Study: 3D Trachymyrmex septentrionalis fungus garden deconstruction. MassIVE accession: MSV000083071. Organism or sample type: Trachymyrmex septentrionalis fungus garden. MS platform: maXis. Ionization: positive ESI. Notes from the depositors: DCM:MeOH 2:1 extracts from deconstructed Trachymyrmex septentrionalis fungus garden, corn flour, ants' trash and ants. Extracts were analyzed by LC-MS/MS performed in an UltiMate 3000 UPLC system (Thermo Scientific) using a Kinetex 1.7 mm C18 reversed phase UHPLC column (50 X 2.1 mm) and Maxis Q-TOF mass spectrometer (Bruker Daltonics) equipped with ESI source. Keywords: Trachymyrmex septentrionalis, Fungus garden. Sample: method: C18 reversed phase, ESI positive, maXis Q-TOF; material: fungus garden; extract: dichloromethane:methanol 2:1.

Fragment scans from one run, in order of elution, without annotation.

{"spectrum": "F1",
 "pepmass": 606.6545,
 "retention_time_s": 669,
 "mz": [158.973, 267.275, 289.216, 297.337, 299.350, 323.323, 324.336, 328.366, 340.405, 352.368, 353.390, 495.233, 531.445, 559.340, 563.412, 590.594, 590.659, 604.617, 604.649, 606.654],
 "intensity": [6, 13, 6, 13, 7, 6, 6, 6, 9, 9, 10, 6, 6, 7, 6, 5, 11, 6, 8, 100]}

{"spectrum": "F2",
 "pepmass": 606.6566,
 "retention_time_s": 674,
 "mz": [109.104, 135.120, 202.186, 267.263, 284.297, 284.329, 285.333, 296.316, 298.315, 298.346, 300.327, 305.202, 314.298, 323.330, 328.361, 352.339, 352.400, 370.376, 536.555, 565.021, 565.440, 565.511, 590.598, 604.662, 606.652],
 "intensity": [6, 7, 5, 5, 8, 5, 7, 6, 5, 5, 6, 4, 5, 8, 4, 5, 10, 6, 4, 6, 6, 4, 5, 5, 100]}

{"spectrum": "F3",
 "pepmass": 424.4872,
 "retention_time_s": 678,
 "mz": [100.081, 198.218, 254.282, 256.302, 282.317, 285.338, 300.328, 326.367, 340.390, 341.392, 365.219, 424.484],
 "intensity": [4, 4, 4, 5, 17, 4, 15, 4, 4, 5, 5, 100]}

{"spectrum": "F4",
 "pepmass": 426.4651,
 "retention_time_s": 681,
 "mz": [166.054, 172.204, 182.081, 200.235, 251.125, 256.303, 282.311, 296.336, 300.321, 301.317, 310.350, 312.355, 324.375, 355.374, 372.392, 424.485],
 "intensity": [6, 6, 6, 9, 6, 9, 20, 6, 8, 11, 11, 9, 5, 6, 11, 100]}

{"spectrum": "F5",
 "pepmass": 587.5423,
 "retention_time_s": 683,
 "mz": [132.060, 258.078, 268.121, 270.306, 287.949, 361.189, 432.379, 476.006, 584.513, 585.445, 587.548],
 "intensity": [5, 5, 5, 5, 5, 5, 6, 5, 4, 5, 100]}

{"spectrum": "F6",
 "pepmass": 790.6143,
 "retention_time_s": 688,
 "mz": [120.988, 124.087, 126.066, 146.016, 282.155, 340.277, 402.246, 420.271, 421.273, 587.552, 588.558, 720.739, 722.546, 722.629, 722.752, 723.630, 724.639, 725.648, 788.541],
 "intensity": [3, 2, 2, 2, 3, 2, 3, 21, 7, 6, 3, 3, 5, 100, 3, 47, 16, 3, 3]}

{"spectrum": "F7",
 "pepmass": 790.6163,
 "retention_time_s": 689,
 "mz": [120.985, 146.020, 176.025, 187.038, 230.137, 306.211, 309.185, 362.255, 402.252, 420.268, 421.268, 421.304, 433.279, 514.336, 622.054, 690.547, 722.431, 722.626, 723.632, 724.634],
 "intensity": [4, 2, 2, 2, 2, 2, 2, 3, 3, 16, 4, 3, 2, 2, 2, 2, 2, 100, 38, 19]}

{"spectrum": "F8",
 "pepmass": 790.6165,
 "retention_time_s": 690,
 "mz": [124.088, 146.018, 162.055, 176.039, 187.038, 301.204, 312.231, 340.281, 354.258, 356.058, 362.256, 402.261, 413.272, 420.273, 421.276, 722.474, 722.550, 722.629, 723.629, 724.642],
 "intensity": [1, 2, 2, 3, 4, 3, 1, 3, 1, 1, 1, 2, 1, 22, 4, 3, 6, 100, 46, 12]}

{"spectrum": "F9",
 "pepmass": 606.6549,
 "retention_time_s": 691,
 "mz": [109.103, 141.131, 267.266, 284.296, 284.326, 296.336, 305.207, 323.332, 324.366, 328.352, 352.397, 398.376, 564.425, 567.439, 603.419, 606.659],
 "intensity": [4, 4, 14, 9, 4, 9, 4, 4, 4, 3, 6, 3, 3, 3, 4, 100]}

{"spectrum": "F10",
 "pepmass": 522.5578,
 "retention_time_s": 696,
 "mz": [239.241, 256.299, 265.105, 270.316, 299.302, 308.308, 367.180, 441.821, 520.576],
 "intensity": [94, 50, 39, 47, 45, 42, 37, 46, 100]}

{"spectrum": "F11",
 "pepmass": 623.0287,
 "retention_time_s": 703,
 "mz": [167.954, 168.009, 190.972, 207.986, 223.087, 243.955, 248.985, 287.947, 300.332, 301.322, 340.337, 349.973, 351.969, 373.965, 393.982, 413.975, 415.963, 416.959, 455.986, 477.990, 495.292, 536.606, 540.010, 541.009, 558.018, 604.664, 620.703, 623.032],
 "intensity": [9, 11, 16, 12, 10, 11, 13, 21, 27, 12, 11, 13, 10, 9, 14, 24, 9, 11, 16, 28, 10, 13, 89, 12, 23, 14, 58, 100]}

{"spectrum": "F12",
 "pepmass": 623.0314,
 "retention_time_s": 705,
 "mz": [245.938, 268.983, 282.294, 286.954, 289.949, 300.327, 329.363, 329.959, 331.948, 333.947, 342.311, 351.962, 393.963, 395.963, 413.978, 415.961, 455.986, 475.999, 477.992, 478.973, 540.002, 540.998, 558.012, 559.039, 604.640, 620.657, 620.705, 623.033],
 "intensity": [9, 8, 9, 10, 9, 27, 9, 10, 13, 16, 9, 21, 23, 10, 25, 22, 23, 13, 24, 13, 100, 12, 28, 12, 9, 13, 59, 73]}
